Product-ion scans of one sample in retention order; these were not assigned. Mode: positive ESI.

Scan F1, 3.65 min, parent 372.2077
299.1750	63
291.1578	100
290.1678	20
265.1418	23
261.1464	17
253.1305	24
249.1277	19
240.1225	20
227.1122	25
216.1006	77
207.0952	78
203.0922	17
198.0883	21
194.0856	86
185.0798	35
178.0711	46
174.0684	54
165.0621	47

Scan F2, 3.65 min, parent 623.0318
623.0317	100
621.3979	23
558.0151	28
541.0064	7
540.0046	90
477.9851	28
475.9892	17
457.9792	5
455.9825	14
415.9651	10
413.9702	11
393.9630	16
351.9511	6
331.9435	10
289.9288	6

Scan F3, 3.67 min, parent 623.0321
623.0319	100
621.3979	5
558.0156	29
541.0043	10
540.0037	85
477.9850	35
475.9890	18
457.9779	5
455.9819	20
415.9653	11
413.9712	12
395.9607	4
393.9635	20
353.9466	5
351.9501	8
331.9425	9
289.9304	6
269.9242	4

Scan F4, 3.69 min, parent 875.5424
629.4072	22
611.3975	21
579.3699	24
415.2375	27
307.1416	42
249.1682	91
249.0953	28
237.1696	24
224.1517	33
223.1509	100
215.1482	22
189.1452	23
183.1158	80
181.1001	29
155.0820	21
153.0296	40
149.1071	22
93.0356	22

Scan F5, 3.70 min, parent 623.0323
623.0317	100
558.0151	28
541.0055	9
540.0036	90
477.9846	31
475.9889	20
457.9776	5
455.9816	18
415.9652	12
413.9709	12
395.9594	4
393.9626	23
351.9518	8
331.9433	11
289.9297	5
287.9355	4
269.9234	4

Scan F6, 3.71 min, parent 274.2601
274.2593	100
272.2441	3
257.2500	4
256.2503	14
230.2304	3
161.0277	2
152.9204	2
148.8723	2
136.9473	2
106.0571	4
102.0594	3
88.0416	5
84.9245	5
70.0281	7

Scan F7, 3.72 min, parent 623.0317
623.0316	100
558.0153	30
541.0059	11
540.0044	88
477.9857	35
475.9897	20
457.9809	6
455.9824	17
415.9660	11
413.9691	14
395.9577	4
393.9627	20
373.9568	4
351.9503	10
333.9388	4
331.9433	11
289.9299	7
269.9229	4

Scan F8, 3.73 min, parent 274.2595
274.2606	100
256.2477	17
255.2309	3
254.2326	3
230.2271	6
212.9268	3
212.2168	3
204.9132	4
188.9447	3
180.9598	3
132.9021	3
130.9705	3
106.0548	8
102.0608	4
88.0424	2

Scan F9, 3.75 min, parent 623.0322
623.0321	100
558.0156	30
541.0067	10
540.0044	89
477.9854	30
475.9893	20
457.9793	4
455.9827	16
415.9666	14
413.9706	12
393.9624	20
373.9554	4
353.9437	4
351.9495	8
331.9429	12
291.9262	4
289.9300	6
125.9632	4

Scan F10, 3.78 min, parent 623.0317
623.0313	100
558.0151	30
541.0060	9
540.0042	84
477.9848	33
475.9896	18
457.9777	5
455.9810	19
415.9658	11
413.9708	12
393.9635	21
353.9460	5
351.9492	6
331.9434	10
289.9309	6

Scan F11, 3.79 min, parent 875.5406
629.4034	12
597.3767	18
579.3669	20
359.2496	19
325.1529	21
307.1399	22
305.2373	13
293.1971	12
249.1689	58
249.0956	14
223.1513	100
215.1459	22
205.1389	17
183.1164	38
171.0406	14
155.0813	17
153.0301	56
123.0522	21

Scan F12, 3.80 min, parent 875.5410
629.4080	22
579.3655	25
415.2394	18
359.2489	30
325.1555	23
307.1436	27
305.2350	18
249.1688	86
249.0956	20
224.1558	23
223.1510	100
215.1458	17
183.1158	81
171.0421	25
165.1021	20
153.0296	61
139.0490	18
123.0524	29

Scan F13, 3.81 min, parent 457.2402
369.1860	8
351.1833	8
339.1640	7
338.1615	29
337.1574	100
329.1530	27
311.1393	14
289.1215	23
284.1464	13
272.1091	10
271.1059	21
258.1318	12
209.0925	7
200.0869	20
187.0779	8
129.0257	8
101.0284	23
99.0102	9

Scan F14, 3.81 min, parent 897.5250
897.5234	100
895.5058	6
894.4853	1
737.4450	4
675.4283	1
644.0182	1
622.0253	1
500.3220	4
499.3240	11
497.3103	1
421.1788	3
249.1662	1
158.9413	1

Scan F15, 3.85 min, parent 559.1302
559.1313	100
357.1086	4
356.2340	4
339.1779	5
259.0952	4
209.0952	4

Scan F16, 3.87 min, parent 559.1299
559.1286	100
440.8371	6
398.8866	4
318.8800	4

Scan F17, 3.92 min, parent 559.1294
559.1282	100
419.2574	5
136.9498	5
93.0357	5

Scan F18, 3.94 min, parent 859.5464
699.4702	21
681.4641	14
613.4084	13
595.3958	11
581.3822	12
563.3738	11
359.2491	11
299.2085	11
249.1689	54
224.1559	11
223.1515	100
215.1462	14
205.1385	11
183.1160	35
155.0822	32
123.0522	18
107.0555	11
97.0327	12

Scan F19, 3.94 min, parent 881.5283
881.5285	100
879.5139	5
721.4473	1
709.4704	1
644.0018	1
565.6257	1
501.3431	1
500.3233	3
499.3186	11
405.1854	2
403.1658	2
223.1499	1

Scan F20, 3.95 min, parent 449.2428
439.1584	8
421.1523	8
338.1627	17
337.1581	100
330.1554	7
329.1518	26
311.1423	13
289.1170	27
284.1456	12
272.1093	8
271.1079	35
209.0904	11
200.0840	9
187.0759	12
181.0394	9
101.0279	38
99.0117	12
87.0089	7

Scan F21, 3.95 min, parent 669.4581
264.1917	14
263.1874	23
251.1096	14
237.0954	26
224.1584	19
223.1513	100
193.0647	13
183.1171	35
175.0520	19
173.1107	13
155.0825	35
147.0551	16
133.0738	13
129.0271	67
123.0521	26
121.0719	21
109.0696	13
107.0554	17

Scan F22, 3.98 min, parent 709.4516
709.4492	100
707.4473	12
707.1685	49
582.0098	5
564.8137	5
556.8856	4
521.3391	4
513.3375	4
496.3332	6
495.3245	21
439.5286	3
419.2248	3
379.2074	5
368.8710	3
357.9709	3
255.1586	3
135.0905	4
105.0374	3

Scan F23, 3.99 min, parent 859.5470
856.2154	26
699.4731	19
359.2487	16
305.2358	16
299.2081	14
249.1697	45
223.1511	100
215.1465	19
205.1402	20
183.1161	31
179.1239	18
169.0739	15
163.0904	14
155.0813	27
147.0907	15
145.0753	17
123.0510	24
95.0532	16

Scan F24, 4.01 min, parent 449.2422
376.7139	31
376.2101	71
367.2029	21
337.1591	34
258.1329	96
254.1017	18
249.1266	40
242.1176	24
240.1212	13
236.1184	17
233.1159	42
209.0932	100
200.0871	81
191.0795	17
187.0784	67
178.0724	26
174.0683	13
165.0641	13

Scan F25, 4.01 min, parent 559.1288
559.1271	100
468.7153	6
360.1493	6
315.2350	7
250.9300	8
235.1119	5

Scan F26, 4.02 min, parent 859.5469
627.4238	12
359.2478	12
291.1458	14
250.1724	13
249.1691	63
231.1570	13
224.1546	16
223.1512	100
215.1458	13
213.1435	13
205.1394	13
183.1161	43
159.0934	20
155.0819	31
149.1077	12
147.0916	13
123.0525	19
107.0554	14

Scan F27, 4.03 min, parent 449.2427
377.2135	13
376.7128	23
376.2106	67
367.2054	14
306.1631	19
258.1324	97
249.1268	38
242.1182	15
240.1241	13
233.1117	35
210.0924	13
209.0930	100
200.0873	87
191.0810	16
187.0774	76
178.0715	19
174.0683	23
165.0618	14

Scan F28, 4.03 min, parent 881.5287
881.5285	100
879.5195	2
879.0295	1
878.5060	1
746.9759	1
743.4869	1
742.4835	3
741.5027	1
741.4652	1
500.3242	5
499.3187	13
413.2202	1
376.7103	1
343.1804	1
265.1647	1
258.1294	1
129.0636	1
129.0268	1

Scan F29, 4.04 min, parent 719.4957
307.2148	9
265.1287	17
263.1855	27
251.1121	35
224.1546	13
223.1513	79
207.0823	26
183.1163	41
179.0838	9
175.1256	9
165.1041	11
161.1087	9
155.0820	10
147.0913	13
143.0444	100
135.0903	8
123.0519	14
101.0281	21

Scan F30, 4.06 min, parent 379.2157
379.2156	12
265.1414	49
256.1353	19
249.1273	8
243.1264	8
240.1210	32
228.0837	8
227.1125	12
216.1008	76
207.0951	87
206.0693	9
203.0926	12
198.0887	16
194.0859	100
185.0799	23
174.0683	39
165.0624	25
152.0164	9

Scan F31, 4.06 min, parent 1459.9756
744.4891	2
743.4859	11
742.4827	42
741.4795	100

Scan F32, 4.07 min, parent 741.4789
741.4790	100
739.4728	1
738.9726	1
738.4697	1
515.3432	1
514.3411	8
513.3372	28
379.7184	1
379.2165	2
265.1413	3
251.1104	1
240.1213	1
216.1010	1
207.0959	1

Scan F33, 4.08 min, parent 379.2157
379.2149	8
265.1414	45
256.1353	16
243.1262	7
240.1216	27
231.1151	7
227.1116	12
216.1014	83
207.0951	83
206.0683	11
203.0922	13
198.0888	17
194.0860	100
185.0806	25
174.0683	42
165.0627	24
156.0565	9
152.0161	11

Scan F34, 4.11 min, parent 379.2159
379.2137	11
265.1407	38
257.1065	7
256.1361	17
249.1274	7
240.1210	26
231.1132	9
227.1119	11
216.1002	68
207.0951	79
206.0684	9
203.0930	10
198.0897	15
194.0859	100
185.0790	20
174.0676	41
165.0619	21
152.0157	8

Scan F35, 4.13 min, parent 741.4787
741.4786	100
739.4621	1
515.3474	1
514.3400	7
513.3365	23
379.2168	1
359.0155	1
299.0488	2
281.0362	1
265.1473	1
252.1140	1
251.1100	1
225.0263	1
167.0313	1

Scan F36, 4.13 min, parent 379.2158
379.2149	9
339.1831	5
265.1414	47
256.1344	16
240.1211	26
231.1132	8
227.1120	8
216.1009	92
207.0955	75
206.0689	14
203.0911	6
198.0887	12
194.0861	100
185.0793	26
176.0731	6
174.0683	52
165.0603	29
156.0563	6

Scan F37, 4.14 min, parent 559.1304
559.1306	100
478.1486	5
355.1678	5
182.9737	6
169.0426	4

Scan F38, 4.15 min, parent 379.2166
339.1814	9
265.1403	41
256.1346	14
240.1215	20
227.1131	13
216.1006	80
207.0961	100
206.0687	10
203.0949	14
198.0892	13
195.0875	10
194.0862	94
189.0846	9
185.0787	17
174.0675	35
165.0632	29
152.0170	10
130.9739	14

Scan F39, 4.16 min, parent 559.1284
559.1262	100
341.9717	5
220.9188	5

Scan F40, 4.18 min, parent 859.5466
857.2141	16
856.2244	23
699.4714	18
631.4196	15
563.3775	11
345.2311	14
299.2068	13
249.1681	38
231.1588	21
224.1545	12
223.1505	100
187.1262	12
183.1151	19
183.0912	11
159.0952	14
155.0795	13
145.0784	12
131.0586	13

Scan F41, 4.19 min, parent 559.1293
559.1292	100
289.1156	4
220.9147	6

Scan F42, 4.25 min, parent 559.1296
559.1307	100
436.7990	3
362.8775	4
282.9017	4
271.0738	4

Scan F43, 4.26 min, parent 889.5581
593.3814	24
429.2633	26
359.2499	26
321.1589	42
315.2176	23
249.1699	74
223.1510	100
215.1446	24
213.1429	24
205.1406	32
187.1271	23
185.0608	39
183.1163	78
167.0464	36
153.0289	28
129.0634	21
123.0525	38
121.0714	25

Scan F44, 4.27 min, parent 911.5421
911.5395	100
909.5201	5
908.7366	2
499.3212	11
499.2594	2
436.1968	3
435.1997	2
433.1845	2

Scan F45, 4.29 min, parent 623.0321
623.0315	100
558.0150	26
541.0082	9
540.0037	85
477.9847	35
475.9891	20
457.9769	6
455.9825	19
415.9657	13
413.9702	13
393.9632	20
373.9572	5
353.9477	4
351.9516	8
331.9439	11
289.9316	5
287.9348	4
269.9228	4

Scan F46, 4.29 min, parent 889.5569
643.4211	23
593.3834	30
429.2570	20
409.2901	18
359.2538	24
339.1699	36
321.1596	28
249.1679	80
223.1519	100
215.1464	18
195.1182	19
185.0601	35
183.1165	70
167.0468	58
155.0820	18
153.0295	40
123.0515	21
113.0297	20

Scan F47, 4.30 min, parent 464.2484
464.2504	38
337.1544	15
329.1535	12
311.1380	12
289.1182	15
271.1049	12
258.1320	73
249.1263	25
242.1181	13
236.1185	13
233.1124	25
220.1049	20
209.0923	81
200.0870	85
191.0821	17
187.0778	100
178.0717	24
174.0685	26

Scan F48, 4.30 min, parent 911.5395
911.5383	100
909.5244	2
772.7589	1
622.0339	1
500.3244	3
499.3188	14
464.7499	1
464.2507	3
436.1963	1
435.1929	3
384.2110	1
258.1368	1

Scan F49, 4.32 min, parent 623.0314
623.0309	100
558.0150	31
541.0065	10
540.0040	98
477.9857	37
475.9898	19
457.9781	6
455.9818	17
415.9658	12
413.9683	13
393.9649	20
353.9467	4
352.9359	4
351.9511	8
331.9427	13
329.9472	4
289.9300	6
269.9227	4

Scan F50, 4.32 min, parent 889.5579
593.3806	14
359.2485	14
321.1618	20
249.1693	63
224.1526	19
223.1514	100
215.1463	21
187.1282	14
185.0604	24
183.1172	44
181.0983	14
167.0473	31
157.0609	14
155.0835	19
153.0296	29
147.0922	16
123.0525	16
113.0296	13

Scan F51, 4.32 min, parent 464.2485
464.2488	20
384.2099	11
337.1581	24
284.1477	12
271.1026	10
258.1341	57
249.1276	41
242.1176	10
233.1113	31
225.0262	10
224.1057	19
209.0934	61
208.0858	10
200.0858	59
187.0780	100
178.0724	16
174.0673	14
165.0616	19

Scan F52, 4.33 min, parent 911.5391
911.5393	100
909.5168	4
500.3287	2
499.3195	7
464.0233	2
435.1915	3
397.1161	2

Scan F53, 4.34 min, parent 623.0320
623.0322	100
558.0152	29
541.0045	10
540.0039	85
477.9854	33
475.9891	20
457.9791	7
455.9832	17
415.9668	11
413.9700	11
393.9632	20
353.9464	4
351.9508	8
331.9430	12
329.9458	4
290.9156	4
289.9312	7
269.9233	4

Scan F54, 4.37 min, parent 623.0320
623.0315	100
558.0151	29
541.0060	10
540.0033	85
477.9850	31
475.9893	18
457.9766	6
455.9825	16
415.9660	11
413.9707	13
393.9625	23
353.9457	4
351.9506	8
331.9431	10
289.9301	5
269.9222	5

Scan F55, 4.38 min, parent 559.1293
559.1263	100
459.1146	5
401.9782	5
401.0931	5
191.0477	5

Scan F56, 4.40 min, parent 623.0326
623.0318	100
558.0153	27
541.0068	9
540.0043	87
477.9843	35
475.9902	19
457.9795	6
455.9810	17
415.9658	13
413.9699	13
393.9634	17
353.9469	4
351.9503	7
331.9427	10
329.9462	4
290.9146	4
289.9304	6
269.9226	4

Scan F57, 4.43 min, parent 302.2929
302.2923	100
285.2849	3
284.2837	16
258.2641	5
252.9276	2
240.2506	2
206.9536	2
206.9096	3
180.9632	2
131.0547	2
106.0566	7
102.0605	2
88.0415	5
84.9249	3

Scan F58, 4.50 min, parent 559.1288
559.1276	100
338.9328	5
154.9658	6
90.9431	7

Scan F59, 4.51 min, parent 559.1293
559.1292	100
472.8321	5
238.9069	5

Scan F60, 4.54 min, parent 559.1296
559.1281	100
425.3358	6
424.3363	20
320.2155	4
311.0369	4
295.2350	6
265.2344	5
232.1030	6
142.0607	7
101.0816	4
99.0509	4

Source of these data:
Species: Rivulariaceae (cyanobacteria)
MS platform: maXis
Preparation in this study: Cyanobacteria extracts and SPE fractions; UltiMate 3000 UPLC, Kinetex 1.7 um C18 column (50x2.1 mm), maXis Impact HD Q-TOF, ESI.
Method: C18 reversed phase LC-MS/MS, maXis Q-TOF, ESI
Data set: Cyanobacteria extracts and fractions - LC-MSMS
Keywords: Rivulariaceae, Cyanobacteria
